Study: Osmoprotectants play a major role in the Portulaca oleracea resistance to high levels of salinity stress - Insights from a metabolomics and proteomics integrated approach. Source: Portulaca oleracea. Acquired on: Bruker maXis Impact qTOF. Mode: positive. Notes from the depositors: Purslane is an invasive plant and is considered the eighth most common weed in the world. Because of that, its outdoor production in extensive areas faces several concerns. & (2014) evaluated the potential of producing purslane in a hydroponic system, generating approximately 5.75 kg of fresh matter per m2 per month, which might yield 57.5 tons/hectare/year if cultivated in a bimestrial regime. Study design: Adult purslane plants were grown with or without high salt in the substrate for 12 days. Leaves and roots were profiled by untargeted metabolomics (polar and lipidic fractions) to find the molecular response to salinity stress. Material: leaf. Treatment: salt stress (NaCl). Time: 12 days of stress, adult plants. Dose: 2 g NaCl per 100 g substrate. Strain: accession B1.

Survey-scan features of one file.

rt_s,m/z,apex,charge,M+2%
965,383.3,1.3e3,-,-
965,582.4,2.2e3,-,-
966,239.1,2.4e3,-,-
966,427.2,1.5e3,-,-
966,459.3,2.4e3,-,-
966,84.1,1.7e3,-,-
966,754.5,1.4e3,-,-
966,363.3,1.3e3,-,-
966,109.5,1.7e3,-,-
967,371.3,2.1e3,-,-
967,385.2,2.0e3,-,-
967,540.4,1.5e3,-,-
967,81.0,1.5e3,-,-
967,576.4,1.4e3,-,-
967,532.4,1.6e3,-,-
967,523.6,1.6e3,-,-
967,91.0,1.3e3,-,-
967,726.0,1.1e3,-,-
968,393.3,2.0e3,-,-
968,545.4,1.7e3,-,-
968,501.4,1.5e3,-,-
968,577.9,1.2e3,-,-
968,100.1,2.0e3,-,-
969,415.3,2.4e3,-,-
969,568.5,1.7e3,-,-
970,457.3,1.7e3,-,-
971,371.3,1.6e3,-,-
971,469.3,2.3e3,-,-
971,663.5,1.3e3,-,-
971,393.3,2.0e3,-,-
972,194.1,2.3e3,-,-
972,106.0,1.8e3,-,-
972,698.4,1.7e3,-,-
972,394.4,2.2e3,-,-
972,501.4,1.6e3,-,-
973,694.0,2.4e3,-,-
973,723.0,1.7e3,-,-
973,725.5,2.2e3,-,-
973,339.3,1.7e3,-,-
974,693.5,2.5e3,-,-
974,385.3,2.2e3,-,-
974,441.3,2.1e3,-,-
974,393.3,2.0e3,-,-
974,81.0,1.4e3,-,-
974,501.4,1.3e3,-,-
974,485.4,1.5e3,-,-
975,319.3,1.5e3,-,-
975,452.4,1.4e3,-,-
975,408.3,1.2e3,-,-
975,754.5,1.7e3,-,-
975,162.0,1.7e3,-,-
975,547.4,1.5e3,-,-
975,109.5,1.5e3,-,-
975,98.5,1.4e3,-,-
975,419.4,1.2e3,-,-
976,426.3,1.9e3,-,-
977,393.3,2.0e3,-,-
977,385.2,2.2e3,-,-
977,441.4,1.7e3,-,-
977,547.4,1.3e3,-,-
978,415.3,1.8e3,-,-
978,483.4,1.2e3,-,-
979,160.0,1.7e3,-,-
979,147.0,1.3e3,-,-
979,725.5,1.9e3,-,-
979,503.3,1.8e3,-,-
979,347.3,1.5e3,-,-
980,551.6,1.4e3,-,-
980,289.2,1.3e3,-,-
981,393.3,2.0e3,-,-
981,371.3,1.9e3,-,-
981,696.5,2.2e3,-,-
982,144.0,2.1e3,-,-
982,245.1,1.4e3,-,-
983,266.3,1.5e3,-,-
984,256.3,2.2e3,-,-
984,363.3,1.1e3,-,-
984,385.3,1.7e3,-,-
984,81.0,1.4e3,-,-
985,725.0,2.4e3,-,-
985,754.5,2.2e3,-,-
985,325.3,1.5e3,-,-
985,109.5,1.6e3,-,-
985,289.1,1.3e3,-,-
986,160.0,1.5e3,-,-
986,147.0,1.5e3,-,-
986,723.0,1.4e3,-,-
987,684.6,1.3e3,-,-
987,429.3,1.5e3,-,-
987,614.5,1.4e3,-,-
988,106.0,1.4e3,-,-
988,728.6,1.2e3,-,-
988,385.3,2.0e3,-,-
988,353.3,2.5e3,-,-
988,279.2,1.6e3,-,-
989,414.3,1.7e3,-,-
989,91.0,1.6e3,-,-
989,113.1,1.5e3,-,-
989,444.3,1.2e3,-,-
989,523.6,1.2e3,-,-
